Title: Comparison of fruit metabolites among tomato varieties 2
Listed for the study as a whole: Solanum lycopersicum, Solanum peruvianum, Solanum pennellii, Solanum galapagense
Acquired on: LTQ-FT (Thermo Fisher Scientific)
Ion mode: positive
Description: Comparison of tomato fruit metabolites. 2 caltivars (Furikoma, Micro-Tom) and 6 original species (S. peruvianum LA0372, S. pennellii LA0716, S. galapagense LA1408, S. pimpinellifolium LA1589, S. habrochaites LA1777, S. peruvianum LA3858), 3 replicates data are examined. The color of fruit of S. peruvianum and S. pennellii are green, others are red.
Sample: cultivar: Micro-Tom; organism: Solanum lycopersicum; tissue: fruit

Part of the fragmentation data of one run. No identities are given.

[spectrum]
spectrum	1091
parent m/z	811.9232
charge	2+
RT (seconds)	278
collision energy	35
1. 308.219|6
2. 666.687|20
3. 680.170|26
4. 680.951|60
5. 722.695|7
6. 723.478|18
7. 728.229|7
8. 736.880|80
9. 737.536|100
10. 789.015|30
11. 794.125|19
12. 802.502|6
13. 1067.391|7
14. 1164.432|8
15. 1165.474|12
16. 1166.485|18
17. 1222.535|8
18. 1223.515|7

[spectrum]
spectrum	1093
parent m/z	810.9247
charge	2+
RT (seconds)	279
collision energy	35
1. 666.131|14
2. 680.003|41
3. 680.898|5
4. 722.568|12
5. 727.725|5
6. 728.530|3
7. 736.634|100
8. 787.814|9
9. 788.451|11
10. 793.166|7
11. 801.612|4
12. 994.397|3
13. 1065.465|7
14. 1066.474|4
15. 1164.543|16
16. 1165.486|7
17. 1221.467|6
18. 1222.542|6

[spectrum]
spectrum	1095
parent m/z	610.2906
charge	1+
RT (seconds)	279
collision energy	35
1. 174.214|4
2. 195.064|14
3. 196.141|6
4. 236.191|7
5. 237.267|3
6. 365.133|6
7. 366.227|12
8. 368.144|4
9. 369.282|9
10. 397.274|43
11. 398.258|92
12. 436.264|9
13. 437.171|13
14. 448.205|51
15. 449.200|100
16. 578.279|33
17. 592.612|6
18. 593.325|3

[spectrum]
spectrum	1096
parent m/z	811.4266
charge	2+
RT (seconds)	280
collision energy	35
1. 666.477|10
2. 671.567|3
3. 680.365|45
4. 681.478|3
5. 722.942|13
6. 728.589|3
7. 736.920|100
8. 738.031|4
9. 788.477|21
10. 793.595|5
11. 802.070|3
12. 994.394|2
13. 1065.447|3
14. 1066.508|7
15. 1164.621|8
16. 1165.568|13
17. 1166.523|5
18. 1222.513|6

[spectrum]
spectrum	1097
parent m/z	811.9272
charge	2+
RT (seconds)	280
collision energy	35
1. 666.644|13
2. 680.194|23
3. 680.955|44
4. 723.270|14
5. 728.579|7
6. 736.684|36
7. 737.442|100
8. 738.370|4
9. 788.771|15
10. 789.402|6
11. 794.154|11
12. 1066.616|5
13. 1067.508|5
14. 1164.560|5
15. 1165.527|12
16. 1166.487|12
17. 1222.546|5
18. 1223.612|5

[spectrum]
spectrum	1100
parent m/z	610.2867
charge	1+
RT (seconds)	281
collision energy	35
1. 192.092|2
2. 195.054|13
3. 196.067|6
4. 237.265|5
5. 365.210|8
6. 366.246|9
7. 368.236|6
8. 369.288|12
9. 397.230|40
10. 398.204|94
11. 435.447|4
12. 436.169|4
13. 437.238|10
14. 448.195|49
15. 449.282|100
16. 578.256|36
17. 592.423|3
18. 593.338|4

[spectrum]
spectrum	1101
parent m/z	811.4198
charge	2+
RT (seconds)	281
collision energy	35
1. 666.131|9
2. 667.060|5
3. 680.241|38
4. 680.961|11
5. 722.783|12
6. 728.068|6
7. 736.956|100
8. 788.476|18
9. 793.358|4
10. 794.028|6
11. 802.029|3
12. 995.466|3
13. 1066.384|6
14. 1164.563|7
15. 1165.542|15
16. 1166.532|5
17. 1221.585|3
18. 1222.559|7

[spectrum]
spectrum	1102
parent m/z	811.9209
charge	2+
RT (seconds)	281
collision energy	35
1. 666.726|14
2. 680.604|60
3. 681.482|11
4. 722.698|6
5. 723.609|14
6. 728.482|6
7. 736.784|49
8. 737.490|100
9. 789.011|24
10. 794.036|14
11. 802.554|5
12. 1066.461|7
13. 1067.505|7
14. 1164.567|7
15. 1165.505|10
16. 1166.452|15
17. 1222.583|6
18. 1223.551|8

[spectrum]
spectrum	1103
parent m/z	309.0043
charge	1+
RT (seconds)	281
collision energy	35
1. 174.984|5
2. 176.017|5
3. 181.082|3
4. 201.962|10
5. 203.037|20
6. 209.079|8
7. 210.115|9
8. 244.020|8
9. 245.075|83
10. 246.060|10
11. 265.951|10
12. 266.938|30
13. 280.009|9
14. 281.022|100

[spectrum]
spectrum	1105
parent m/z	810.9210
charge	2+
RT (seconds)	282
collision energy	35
1. 665.761|15
2. 666.506|15
3. 680.049|91
4. 680.951|9
5. 722.607|27
6. 727.602|9
7. 736.291|100
8. 737.047|88
9. 788.042|36
10. 788.965|6
11. 793.254|12
12. 994.498|8
13. 1065.430|13
14. 1066.397|7
15. 1164.535|28
16. 1165.496|17
17. 1221.466|13
18. 1222.466|9

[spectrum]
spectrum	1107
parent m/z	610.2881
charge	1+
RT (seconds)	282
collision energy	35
1. 195.063|13
2. 196.119|6
3. 236.141|6
4. 237.126|3
5. 365.139|8
6. 366.156|13
7. 368.244|6
8. 369.344|10
9. 397.264|40
10. 398.245|100
11. 436.084|6
12. 437.096|12
13. 448.182|49
14. 449.166|94
15. 577.401|3
16. 578.248|29
17. 592.277|4
18. 593.355|5

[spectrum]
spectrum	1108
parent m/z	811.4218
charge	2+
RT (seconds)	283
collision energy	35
1. 666.224|17
2. 667.004|6
3. 680.385|65
4. 681.456|4
5. 722.788|12
6. 723.552|7
7. 727.954|7
8. 736.807|100
9. 737.533|27
10. 788.500|22
11. 793.761|11
12. 802.067|5
13. 1066.501|8
14. 1164.512|8
15. 1165.500|21
16. 1166.560|7
17. 1221.614|4
18. 1222.538|10

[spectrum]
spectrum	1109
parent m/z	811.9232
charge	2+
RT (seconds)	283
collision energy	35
1. 666.170|6
2. 666.818|8
3. 680.234|24
4. 680.961|39
5. 722.699|5
6. 723.336|11
7. 728.600|8
8. 736.641|34
9. 737.454|100
10. 788.867|23
11. 789.496|7
12. 794.492|6
13. 802.627|5
14. 1067.468|5
15. 1164.451|7
16. 1165.497|13
17. 1166.489|15
18. 1223.526|8

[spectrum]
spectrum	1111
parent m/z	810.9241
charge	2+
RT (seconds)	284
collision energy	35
1. 666.029|11
2. 666.909|3
3. 680.068|58
4. 680.999|7
5. 722.585|13
6. 728.014|4
7. 736.539|100
8. 737.382|12
9. 788.024|16
10. 792.847|3
11. 793.667|8
12. 994.383|4
13. 1065.459|6
14. 1066.505|5
15. 1164.437|17
16. 1165.521|8
17. 1221.491|7
18. 1222.625|4

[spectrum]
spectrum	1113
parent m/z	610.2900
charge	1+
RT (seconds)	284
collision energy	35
1. 195.038|12
2. 196.081|5
3. 236.246|5
4. 365.308|7
5. 366.193|14
6. 368.217|5
7. 369.176|9
8. 397.249|38
9. 398.292|97
10. 435.209|4
11. 436.191|9
12. 437.264|17
13. 448.244|51
14. 449.216|100
15. 560.989|4
16. 577.732|8
17. 578.388|28
18. 592.328|3

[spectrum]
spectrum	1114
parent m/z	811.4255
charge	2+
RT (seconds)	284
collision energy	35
1. 666.384|17
2. 679.971|19
3. 680.571|42
4. 681.456|5
5. 722.872|11
6. 723.557|5
7. 728.048|4
8. 736.817|100
9. 737.575|29
10. 788.475|27
11. 793.654|10
12. 1065.435|5
13. 1066.460|8
14. 1164.505|8
15. 1165.524|20
16. 1166.505|5
17. 1221.482|4
18. 1222.550|9

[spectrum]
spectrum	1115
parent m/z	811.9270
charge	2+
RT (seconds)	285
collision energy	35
1. 666.166|9
2. 666.896|14
3. 680.162|26
4. 680.943|63
5. 723.194|20
6. 728.952|7
7. 736.668|36
8. 737.284|100
9. 738.038|36
10. 788.842|28
11. 789.496|9
12. 794.164|14
13. 1066.462|7
14. 1067.521|9
15. 1164.548|7
16. 1165.480|16
17. 1166.520|22
18. 1223.440|11

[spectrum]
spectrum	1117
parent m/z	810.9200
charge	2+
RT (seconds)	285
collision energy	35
1. 665.851|13
2. 666.527|10
3. 679.818|41
4. 680.470|35
5. 722.363|11
6. 723.063|10
7. 727.696|6
8. 736.361|100
9. 737.000|65
10. 788.157|29
11. 793.127|10
12. 793.988|6
13. 801.598|5
14. 1065.456|9
15. 1164.473|21
16. 1165.519|14
17. 1221.492|9
18. 1222.571|6

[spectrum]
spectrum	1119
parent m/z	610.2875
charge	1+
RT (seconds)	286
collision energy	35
1. 195.156|15
2. 196.186|8
3. 236.161|8
4. 337.180|5
5. 365.254|5
6. 366.272|13
7. 368.170|6
8. 369.249|12
9. 397.232|46
10. 398.352|96
11. 436.217|4
12. 437.155|12
13. 448.195|50
14. 449.238|100
15. 561.281|3
16. 578.217|42
17. 592.318|5
18. 593.325|4

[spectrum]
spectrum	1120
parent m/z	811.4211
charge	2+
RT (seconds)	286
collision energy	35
1. 665.717|4
2. 666.486|15
3. 680.276|60
4. 681.080|13
5. 722.800|13
6. 723.597|4
7. 736.748|100
8. 737.532|31
9. 788.484|22
10. 793.637|11
11. 802.096|7
12. 995.411|5
13. 1065.470|5
14. 1066.476|10
15. 1164.530|8
16. 1165.551|20
17. 1166.484|7
18. 1222.458|8

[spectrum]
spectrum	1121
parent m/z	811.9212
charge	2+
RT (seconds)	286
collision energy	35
1. 666.697|11
2. 680.112|19
3. 680.903|52
4. 722.768|5
5. 723.492|12
6. 728.620|6
7. 736.795|45
8. 737.559|100
9. 788.997|19
10. 794.164|11
11. 802.662|6
12. 1066.498|5
13. 1067.588|6
14. 1164.492|5
15. 1165.570|10
16. 1166.556|19
17. 1222.486|6
18. 1223.564|7

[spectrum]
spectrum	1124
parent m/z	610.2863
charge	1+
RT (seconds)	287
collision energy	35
1. 174.117|3
2. 195.099|13
3. 196.050|6
4. 236.203|5
5. 237.231|3
6. 366.230|9
7. 368.065|5
8. 369.301|10
9. 397.216|45
10. 398.228|99
11. 436.175|4
12. 437.245|11
13. 448.288|43
14. 449.291|100
15. 577.697|4
16. 578.376|30
17. 592.183|3
18. 593.370|3

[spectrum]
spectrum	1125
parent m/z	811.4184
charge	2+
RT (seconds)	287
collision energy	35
1. 666.223|10
2. 667.014|5
3. 679.844|6
4. 680.472|42
5. 681.418|4
6. 723.009|17
7. 736.953|100
8. 788.293|10
9. 789.001|5
10. 793.624|10
11. 794.468|4
12. 802.018|3
13. 995.474|3
14. 1066.441|5
15. 1164.504|7
16. 1165.557|15
17. 1166.538|5
18. 1222.465|4

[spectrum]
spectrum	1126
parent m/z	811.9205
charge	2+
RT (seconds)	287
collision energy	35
1. 666.302|5
2. 667.017|9
3. 680.238|19
4. 680.953|44
5. 722.795|6
6. 723.540|12
7. 728.522|6
8. 736.781|42
9. 737.525|100
10. 789.035|24
11. 794.146|11
12. 1066.554|5
13. 1067.554|5
14. 1164.527|5
15. 1165.442|10
16. 1166.492|19
17. 1222.566|5
18. 1223.553|7

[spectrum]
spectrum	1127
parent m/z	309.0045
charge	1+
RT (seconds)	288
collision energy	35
1. 174.994|5
2. 176.070|6
3. 181.125|3
4. 201.933|12
5. 202.950|22
6. 209.059|9
7. 210.160|7
8. 238.999|3
9. 244.175|13
10. 245.054|89
11. 246.055|14
12. 266.031|14
13. 266.986|36
14. 280.026|11
15. 281.021|100

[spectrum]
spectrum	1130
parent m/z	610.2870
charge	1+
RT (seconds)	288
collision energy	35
1. 195.086|14
2. 196.176|6
3. 236.184|6
4. 237.184|3
5. 365.350|6
6. 366.272|12
7. 368.204|5
8. 369.191|9
9. 397.272|43
10. 398.230|82
11. 434.532|3
12. 436.165|8
13. 437.223|9
14. 448.153|44
15. 449.191|100
16. 578.204|33
17. 592.364|3
18. 593.350|5

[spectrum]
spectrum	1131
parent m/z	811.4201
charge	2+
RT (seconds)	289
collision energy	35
1. 666.549|13
2. 680.020|20
3. 680.633|38
4. 723.058|11
5. 727.999|5
6. 736.933|100
7. 737.902|6
8. 788.444|18
9. 789.445|3
10. 793.636|8
11. 995.416|3
12. 1065.393|4
13. 1066.485|6
14. 1164.505|5
15. 1165.472|15
16. 1166.593|6
17. 1221.627|3
18. 1222.473|6

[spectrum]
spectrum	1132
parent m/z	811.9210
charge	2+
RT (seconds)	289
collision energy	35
1. 666.174|6
2. 666.834|9
3. 680.197|25
4. 680.935|49
5. 722.800|6
6. 723.621|16
7. 728.568|9
8. 736.848|46
9. 737.492|100
10. 788.842|25
11. 789.633|6
12. 794.091|11
13. 802.635|5
14. 1066.477|6
15. 1164.583|7
16. 1165.538|14
17. 1166.502|16
18. 1223.517|6

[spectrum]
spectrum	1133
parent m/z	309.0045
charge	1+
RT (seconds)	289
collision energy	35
1. 174.973|3
2. 176.040|5
3. 181.051|3
4. 202.027|12
5. 203.078|19
6. 209.062|8
7. 210.163|9
8. 244.229|11
9. 245.041|88
10. 246.124|14
11. 266.005|11
12. 266.963|28
13. 280.084|12
14. 280.995|100

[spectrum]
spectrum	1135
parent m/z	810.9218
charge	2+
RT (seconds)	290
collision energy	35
1. 665.768|8
2. 666.423|7
3. 680.067|50
4. 680.917|8
5. 722.556|9
6. 727.725|7
7. 736.560|100
8. 737.400|12
9. 788.089|15
10. 793.102|8
11. 793.817|4
12. 801.414|5
13. 1065.493|8
14. 1066.548|4
15. 1164.464|19
16. 1165.494|6
17. 1221.449|7
18. 1222.467|4

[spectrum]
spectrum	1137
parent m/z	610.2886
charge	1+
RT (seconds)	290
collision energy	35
1. 174.186|3
2. 195.049|19
3. 196.071|5
4. 236.151|6
5. 237.245|3
6. 365.178|7
7. 366.230|11
8. 368.214|8
9. 369.276|9
10. 397.244|42
11. 398.239|89
12. 435.322|3
13. 436.213|8
14. 437.246|11
15. 448.243|44
16. 449.241|100
17. 578.269|33
18. 592.348|3

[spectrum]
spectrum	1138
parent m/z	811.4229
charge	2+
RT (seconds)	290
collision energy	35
1. 666.274|14
2. 680.229|44
3. 680.982|16
4. 722.745|12
5. 723.670|6
6. 728.160|7
7. 736.825|100
8. 737.539|22
9. 788.461|23
10. 793.654|11
11. 802.478|3
12. 1065.490|5
13. 1066.474|7
14. 1164.418|9
15. 1165.504|16
16. 1166.608|5
17. 1222.507|8
18. 1223.529|4

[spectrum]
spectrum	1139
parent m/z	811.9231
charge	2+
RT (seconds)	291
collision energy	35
1. 666.019|7
2. 666.917|14
3. 680.603|78
4. 681.526|9
5. 723.255|17
6. 728.561|6
7. 736.799|50
8. 737.528|100
9. 788.883|29
10. 789.685|6
11. 794.139|19
12. 1066.513|6
13. 1067.515|6
14. 1164.552|6
15. 1165.453|15
16. 1166.461|17
17. 1222.500|6
18. 1223.457|8

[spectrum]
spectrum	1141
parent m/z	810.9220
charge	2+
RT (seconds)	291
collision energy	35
1. 666.055|22
2. 679.852|57
3. 680.484|36
4. 722.337|12
5. 723.056|6
6. 727.641|8
7. 736.269|100
8. 736.970|88
9. 788.056|27
10. 792.912|8
11. 793.523|8
12. 994.455|9
13. 1065.480|15
14. 1066.463|8
15. 1164.474|22
16. 1165.562|14
17. 1221.506|15
18. 1222.612|7

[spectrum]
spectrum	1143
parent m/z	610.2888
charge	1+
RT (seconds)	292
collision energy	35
1. 195.086|13
2. 196.103|7
3. 236.152|7
4. 237.178|3
5. 365.203|8
6. 366.346|15
7. 368.270|5
8. 369.340|9
9. 397.243|38
10. 398.245|100
11. 435.499|3
12. 436.241|4
13. 437.212|11
14. 448.225|46
15. 449.260|98
16. 578.204|33
17. 592.437|4
18. 593.377|3

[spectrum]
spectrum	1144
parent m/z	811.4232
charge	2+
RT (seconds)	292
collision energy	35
1. 666.292|16
2. 680.269|51
3. 681.009|19
4. 722.743|20
5. 723.560|7
6. 728.252|9
7. 736.741|100
8. 737.570|46
9. 788.293|15
10. 788.914|8
11. 793.378|6
12. 794.085|6
13. 1065.453|6
14. 1066.463|8
15. 1164.477|6
16. 1165.461|20
17. 1166.422|5
18. 1222.563|8

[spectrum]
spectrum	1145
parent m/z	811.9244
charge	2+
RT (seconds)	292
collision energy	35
1. 666.616|15
2. 680.175|22
3. 680.915|41
4. 681.952|4
5. 722.915|6
6. 723.576|11
7. 736.649|27
8. 737.440|100
9. 788.979|22
10. 794.270|13
11. 802.378|4
12. 1066.496|6
13. 1067.426|6
14. 1164.482|6
15. 1165.565|12
16. 1166.605|19
17. 1222.654|5
18. 1223.559|8

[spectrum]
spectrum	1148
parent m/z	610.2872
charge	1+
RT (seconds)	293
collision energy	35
1. 195.017|9
2. 196.138|8
3. 236.120|7
4. 237.103|4
5. 365.257|5
6. 366.320|11
7. 368.390|7
8. 369.292|7
9. 397.226|34
10. 398.235|82
11. 434.404|3
12. 436.153|6
13. 437.188|16
14. 448.221|41
15. 449.231|100
16. 578.387|29
17. 592.315|4
18. 593.307|4

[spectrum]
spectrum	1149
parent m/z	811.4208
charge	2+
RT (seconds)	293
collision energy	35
1. 666.222|17
2. 679.845|14
3. 680.552|66
4. 722.788|17
5. 723.567|5
6. 728.105|5
7. 736.801|100
8. 737.486|38
9. 788.328|26
10. 788.999|9
11. 793.130|5
12. 793.945|10
13. 995.386|5
14. 1066.427|8
15. 1164.564|9
16. 1165.557|20
17. 1166.551|6
18. 1222.504|8

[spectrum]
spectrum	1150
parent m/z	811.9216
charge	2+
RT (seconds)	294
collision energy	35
1. 666.108|6
2. 666.964|14
3. 680.213|26
4. 681.018|50
5. 722.853|7
6. 723.532|14
7. 728.198|5
8. 736.884|70
9. 737.547|100
10. 789.019|37
11. 794.103|14
12. 1066.434|6
13. 1067.469|6
14. 1164.469|7
15. 1165.536|14
16. 1166.518|19
17. 1222.543|6
18. 1223.490|9

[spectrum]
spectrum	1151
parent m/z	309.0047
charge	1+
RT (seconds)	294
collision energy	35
1. 175.115|5
2. 175.972|4
3. 181.097|4
4. 201.930|9
5. 202.995|24
6. 209.149|7
7. 210.104|9
8. 217.128|2
9. 238.981|3
10. 244.190|11
11. 245.065|100
12. 246.068|14
13. 265.922|10
14. 266.966|37
15. 280.237|11
16. 281.033|97

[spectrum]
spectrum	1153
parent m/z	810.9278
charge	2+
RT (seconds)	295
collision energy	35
1. 666.073|24
2. 680.068|78
3. 680.923|8
4. 722.601|25
5. 727.925|4
6. 736.304|100
7. 736.978|81
8. 788.102|31
9. 792.818|5
10. 793.519|14
11. 801.831|5
12. 994.486|7
13. 1065.477|12
14. 1066.482|7
15. 1164.522|35
16. 1165.507|16
17. 1221.506|13
18. 1222.469|7

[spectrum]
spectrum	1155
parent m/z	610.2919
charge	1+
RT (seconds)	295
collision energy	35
1. 195.070|13
2. 196.138|5
3. 236.158|7
4. 237.080|4
5. 349.246|2
6. 365.176|6
7. 366.222|9
8. 368.295|6
9. 369.210|10
10. 397.164|37
11. 398.191|87
12. 436.234|6
13. 437.172|10
14. 448.174|44
15. 449.200|100
16. 578.262|38
17. 592.240|4
18. 593.093|3

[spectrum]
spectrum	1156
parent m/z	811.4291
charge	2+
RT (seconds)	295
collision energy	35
1. 666.482|11
2. 680.247|41
3. 680.992|15
4. 722.825|10
5. 723.489|4
6. 727.970|4
7. 736.903|100
8. 737.912|5
9. 788.323|11
10. 789.088|8
11. 793.640|10
12. 1065.463|3
13. 1066.536|7
14. 1164.557|6
15. 1165.553|15
16. 1166.582|4
17. 1222.556|5
18. 1223.590|3

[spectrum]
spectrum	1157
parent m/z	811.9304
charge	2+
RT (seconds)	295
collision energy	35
1. 666.821|16
2. 680.156|17
3. 681.011|40
4. 723.404|16
5. 728.131|4
6. 736.661|28
7. 737.463|100
8. 789.038|27
9. 793.898|6
10. 794.651|9
11. 802.603|4
12. 1066.551|5
13. 1067.489|7
14. 1164.697|8
15. 1165.589|8
16. 1166.468|14
17. 1222.583|5
18. 1223.537|7

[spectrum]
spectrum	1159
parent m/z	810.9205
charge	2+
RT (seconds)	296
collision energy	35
1. 666.004|22
2. 680.023|71
3. 680.919|9
4. 722.646|22
5. 727.751|8
6. 736.337|100
7. 737.014|68
8. 788.045|25
9. 789.016|4
10. 793.601|10
11. 994.391|8
12. 995.434|5
13. 1065.494|13
14. 1066.448|6
15. 1164.486|28
16. 1165.487|15
17. 1221.472|11
18. 1222.565|6

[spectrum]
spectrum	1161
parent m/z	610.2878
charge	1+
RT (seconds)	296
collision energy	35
1. 195.059|11
2. 196.193|5
3. 236.245|5
4. 237.106|3
5. 349.261|3
6. 365.212|6
7. 366.275|11
8. 368.203|7
9. 369.288|9
10. 397.222|45
11. 398.199|90
12. 435.187|4
13. 436.153|6
14. 437.161|13
15. 448.214|44
16. 449.263|100
17. 578.283|27
18. 593.271|4

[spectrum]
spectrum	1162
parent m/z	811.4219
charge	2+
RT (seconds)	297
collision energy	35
1. 666.522|14
2. 679.976|18
3. 680.597|47
4. 722.795|12
5. 723.500|5
6. 727.859|4
7. 736.326|15
8. 737.004|100
9. 738.037|5
10. 788.462|22
11. 793.835|9
12. 995.479|5
13. 1065.411|4
14. 1066.410|7
15. 1164.431|9
16. 1165.512|19
17. 1166.449|4
18. 1222.574|9

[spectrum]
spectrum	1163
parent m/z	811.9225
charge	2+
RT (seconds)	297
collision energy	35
1. 666.712|10
2. 680.330|26
3. 681.022|31
4. 723.171|17
5. 728.570|3
6. 736.647|25
7. 737.495|100
8. 789.009|25
9. 794.179|10
10. 802.665|6
11. 1065.616|4
12. 1066.764|6
13. 1067.574|4
14. 1164.567|5
15. 1165.632|12
16. 1166.547|14
17. 1222.568|4
18. 1223.561|7

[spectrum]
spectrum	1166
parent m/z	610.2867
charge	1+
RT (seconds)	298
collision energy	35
1. 192.171|3
2. 195.104|12
3. 196.143|7
4. 236.211|5
5. 237.280|4
6. 365.163|8
7. 366.268|13
8. 368.263|5
9. 369.246|8
10. 397.225|43
11. 398.207|94
12. 436.203|8
13. 437.148|14
14. 448.211|46
15. 449.220|100
16. 577.503|3
17. 578.316|34
18. 593.291|4

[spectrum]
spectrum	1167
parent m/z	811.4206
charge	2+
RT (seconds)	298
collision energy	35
1. 666.128|11
2. 679.826|7
3. 680.496|45
4. 722.715|9
5. 723.599|5
6. 736.936|100
7. 737.951|4
8. 788.487|19
9. 789.457|4
10. 793.660|8
11. 802.054|4
12. 994.353|3
13. 1065.503|4
14. 1066.504|6
15. 1164.700|10
16. 1165.553|18
17. 1166.553|5
18. 1222.581|7

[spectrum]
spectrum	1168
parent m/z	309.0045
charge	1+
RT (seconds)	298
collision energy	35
1. 175.080|6
2. 176.075|6
3. 181.150|3
4. 202.013|14
5. 203.021|21
6. 208.982|7
7. 210.082|9
8. 239.090|4
9. 243.997|9
10. 245.013|92
11. 246.055|15
12. 265.915|11
13. 266.933|35
14. 280.112|12
15. 280.983|100
16. 281.964|3

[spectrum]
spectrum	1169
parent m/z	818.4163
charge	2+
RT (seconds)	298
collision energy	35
1. 472.284|9
2. 665.934|12
3. 679.990|51
4. 688.117|6
5. 722.294|11
6. 736.478|70
7. 778.002|45
8. 786.590|100
9. 801.126|14
10. 808.306|7
11. 994.410|11
12. 1065.430|17
13. 1066.481|7
14. 1164.508|40
15. 1165.517|18
16. 1221.466|15
17. 1222.548|6
18. 1358.648|6

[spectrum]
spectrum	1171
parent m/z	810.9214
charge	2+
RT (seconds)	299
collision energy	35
1. 308.285|3
2. 665.992|14
3. 680.065|54
4. 680.910|4
5. 722.587|15
6. 727.789|4
7. 736.555|100
8. 737.382|8
9. 787.854|11
10. 788.626|10
11. 793.164|5
12. 994.442|3
13. 1065.422|8
14. 1066.528|5
15. 1164.551|18
16. 1165.569|9
17. 1221.545|6
18. 1222.501|4

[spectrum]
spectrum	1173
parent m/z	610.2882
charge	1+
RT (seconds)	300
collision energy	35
1. 195.053|16
2. 196.118|5
3. 236.188|7
4. 237.191|5
5. 349.339|3
6. 365.377|6
7. 366.267|12
8. 368.160|5
9. 369.172|11
10. 397.254|39
11. 398.224|98
12. 435.432|4
13. 436.292|7
14. 437.156|13
15. 448.235|48
16. 449.284|100
17. 578.268|34
18. 592.312|4

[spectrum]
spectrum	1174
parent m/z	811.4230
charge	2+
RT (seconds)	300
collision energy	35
1. 308.201|4
2. 665.844|3
3. 666.482|12
4. 680.395|66
5. 681.401|5
6. 722.961|15
7. 727.950|6
8. 728.798|4
9. 736.841|100
10. 737.576|27
11. 788.477|19
12. 793.616|10
13. 1065.542|5
14. 1066.461|8
15. 1164.473|8
16. 1165.536|20
17. 1166.554|4
18. 1222.629|7

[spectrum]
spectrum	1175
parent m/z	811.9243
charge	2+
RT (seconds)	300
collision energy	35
1. 666.178|5
2. 666.950|10
3. 680.212|22
4. 680.942|41
5. 722.803|7
6. 723.557|13
7. 728.293|5
8. 736.676|26
9. 737.443|100
10. 788.894|19
11. 789.524|5
12. 794.477|9
13. 802.539|6
14. 1066.463|6
15. 1067.469|5
16. 1165.546|12
17. 1166.486|15
18. 1223.571|6

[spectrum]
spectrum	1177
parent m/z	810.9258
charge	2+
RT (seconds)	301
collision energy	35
1. 666.093|13
2. 680.068|51
3. 680.984|4
4. 722.655|11
5. 727.603|4
6. 736.558|100
7. 737.443|10
8. 787.892|11
9. 788.597|9
10. 793.562|8
11. 801.714|3
12. 994.387|4
13. 1065.392|8
14. 1066.458|4
15. 1164.447|16
16. 1165.525|9
17. 1221.557|8
18. 1222.586|5

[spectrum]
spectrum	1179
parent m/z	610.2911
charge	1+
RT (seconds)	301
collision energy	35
1. 195.006|11
2. 196.128|7
3. 236.240|5
4. 237.205|4
5. 365.104|4
6. 366.186|11
7. 368.199|6
8. 369.268|11
9. 397.244|37
10. 398.236|91
11. 435.267|3
12. 436.169|7
13. 437.120|10
14. 448.199|44
15. 449.216|100
16. 577.588|3
17. 578.385|35
18. 593.257|3

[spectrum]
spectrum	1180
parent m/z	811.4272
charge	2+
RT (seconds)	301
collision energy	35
1. 666.226|18
2. 680.235|57
3. 680.965|17
4. 722.934|19
5. 728.419|5
6. 736.783|100
7. 737.498|34
8. 788.282|15
9. 788.964|13
10. 793.577|11
11. 802.276|5
12. 995.392|5
13. 1065.451|5
14. 1066.490|9
15. 1164.494|10
16. 1165.518|17
17. 1166.583|7
18. 1222.445|11

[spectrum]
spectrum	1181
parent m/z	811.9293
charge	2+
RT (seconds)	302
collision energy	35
1. 666.163|6
2. 666.951|14
3. 680.248|31
4. 681.029|39
5. 722.720|6
6. 723.579|19
7. 728.478|9
8. 736.682|35
9. 737.454|100
10. 788.830|20
11. 789.466|8
12. 794.128|16
13. 1066.561|6
14. 1067.489|5
15. 1164.605|6
16. 1165.597|13
17. 1166.549|17
18. 1223.529|9

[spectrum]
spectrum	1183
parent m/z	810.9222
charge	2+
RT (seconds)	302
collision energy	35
1. 666.018|12
2. 680.131|56
3. 680.974|4
4. 722.668|13
5. 727.598|4
6. 736.561|100
7. 737.480|10
8. 788.098|22
9. 789.021|3
10. 793.317|11
11. 801.770|3
12. 994.284|5
13. 1065.438|7
14. 1066.432|4
15. 1164.425|21
16. 1165.507|9
17. 1221.526|6
18. 1222.544|5

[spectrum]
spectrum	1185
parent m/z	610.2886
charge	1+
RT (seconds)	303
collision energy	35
1. 195.116|15
2. 196.165|5
3. 236.175|6
4. 237.221|6
5. 365.238|6
6. 366.299|16
7. 368.275|6
8. 369.268|12
9. 397.210|44
10. 398.233|100
11. 436.249|5
12. 437.220|12
13. 448.229|47
14. 449.199|97
15. 577.822|9
16. 578.476|28
17. 592.245|3
18. 593.289|3

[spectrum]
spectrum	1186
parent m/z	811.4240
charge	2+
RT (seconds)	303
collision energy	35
1. 666.219|14
2. 666.966|4
3. 680.242|52
4. 680.990|14
5. 722.960|14
6. 727.777|5
7. 728.594|4
8. 736.780|100
9. 737.460|35
10. 788.543|24
11. 793.192|7
12. 793.933|7
13. 995.448|5
14. 1066.474|9
15. 1164.503|8
16. 1165.470|20
17. 1166.475|6
18. 1222.525|8

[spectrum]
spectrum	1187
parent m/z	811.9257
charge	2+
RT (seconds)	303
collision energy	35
1. 666.618|14
2. 679.904|8
3. 680.713|40
4. 681.473|7
5. 723.318|9
6. 728.710|5
7. 737.144|100
8. 737.969|23
9. 788.793|16
10. 789.469|6
11. 794.193|7
12. 802.671|4
13. 1066.433|4
14. 1067.449|4
15. 1164.475|5
16. 1165.511|10
17. 1166.492|14
18. 1223.530|7

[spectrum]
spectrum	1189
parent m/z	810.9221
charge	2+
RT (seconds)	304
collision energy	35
1. 665.767|12
2. 666.450|10
3. 680.059|48
4. 680.880|6
5. 722.534|12
6. 727.656|6
7. 736.549|100
8. 737.487|12
9. 788.044|19
10. 793.195|8
11. 794.112|5
12. 994.584|4
13. 1065.499|7
14. 1066.384|4
15. 1164.521|16
16. 1165.460|11
17. 1221.579|9
18. 1222.648|4

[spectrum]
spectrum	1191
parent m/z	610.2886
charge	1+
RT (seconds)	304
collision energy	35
1. 195.074|14
2. 196.136|5
3. 236.157|6
4. 237.251|3
5. 365.186|8
6. 366.260|12
7. 368.244|5
8. 369.297|10
9. 397.215|48
10. 398.216|88
11. 436.247|9
12. 437.278|11
13. 448.208|53
14. 449.204|100
15. 577.379|4
16. 578.275|30
17. 592.232|3
18. 593.303|4

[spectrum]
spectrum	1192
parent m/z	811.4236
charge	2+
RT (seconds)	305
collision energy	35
1. 665.807|4
2. 666.414|11
3. 680.259|44
4. 681.008|15
5. 723.001|17
6. 728.485|6
7. 736.776|100
8. 737.500|34
9. 788.467|23
10. 794.012|9
11. 802.078|6
12. 1065.586|4
13. 1066.471|8
14. 1164.490|8
15. 1165.498|19
16. 1166.590|5
17. 1221.641|4
18. 1222.543|8

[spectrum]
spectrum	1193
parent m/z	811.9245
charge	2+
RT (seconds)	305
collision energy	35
1. 666.221|7
2. 666.944|17
3. 679.810|7
4. 680.637|56
5. 681.483|11
6. 723.207|17
7. 728.663|5
8. 736.784|57
9. 737.498|100
10. 788.990|28
11. 793.751|7
12. 794.449|6
13. 802.580|8
14. 1066.437|7
15. 1165.526|14
16. 1166.549|17
17. 1222.623|7
18. 1223.629|7

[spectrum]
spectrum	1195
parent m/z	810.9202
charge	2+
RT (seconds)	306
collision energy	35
1. 665.879|12
2. 666.514|9
3. 679.871|59
4. 680.505|36
5. 722.651|23
6. 727.566|7
7. 736.289|100
8. 736.977|92
9. 787.868|15
10. 788.571|17
11. 793.228|16
12. 793.849|7
13. 1065.373|12
14. 1066.429|6
15. 1164.499|27
16. 1165.511|16
17. 1221.453|12
18. 1222.531|8

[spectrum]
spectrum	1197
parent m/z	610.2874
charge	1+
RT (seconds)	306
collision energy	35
1. 195.034|11
2. 196.096|4
3. 224.253|2
4. 236.140|5
5. 237.233|4
6. 365.178|8
7. 366.179|13
8. 367.358|3
9. 368.228|3
10. 369.309|9
11. 397.266|40
12. 398.270|81
13. 436.108|6
14. 437.192|11
15. 448.168|45
16. 449.187|100
17. 578.286|37
18. 593.227|4

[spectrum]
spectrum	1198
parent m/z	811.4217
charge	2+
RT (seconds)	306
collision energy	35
1. 666.389|11
2. 680.237|46
3. 681.017|16
4. 722.957|14
5. 727.959|9
6. 736.449|18
7. 737.065|100
8. 737.950|4
9. 788.471|23
10. 793.620|9
11. 1065.390|4
12. 1066.502|7
13. 1164.480|11
14. 1165.464|13
15. 1166.509|6
16. 1221.788|4
17. 1222.634|7
18. 1223.490|4

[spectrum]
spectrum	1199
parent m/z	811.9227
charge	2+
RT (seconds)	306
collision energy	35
1. 666.168|7
2. 666.938|15
3. 680.236|26
4. 680.947|46
5. 722.909|6
6. 723.527|14
7. 736.784|52
8. 737.513|100
9. 738.378|5
10. 789.023|26
11. 794.096|14
12. 1066.499|6
13. 1067.483|8
14. 1164.467|7
15. 1165.519|13
16. 1166.495|16
17. 1222.745|6
18. 1223.649|7

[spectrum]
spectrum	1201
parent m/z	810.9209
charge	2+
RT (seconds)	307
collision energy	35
1. 666.035|23
2. 679.767|48
3. 680.477|43
4. 722.669|26
5. 727.610|8
6. 736.333|100
7. 737.013|94
8. 787.855|20
9. 788.643|15
10. 793.477|14
11. 801.631|5
12. 994.369|7
13. 1065.401|11
14. 1066.412|8
15. 1164.517|27
16. 1165.509|15
17. 1221.520|12
18. 1222.518|6
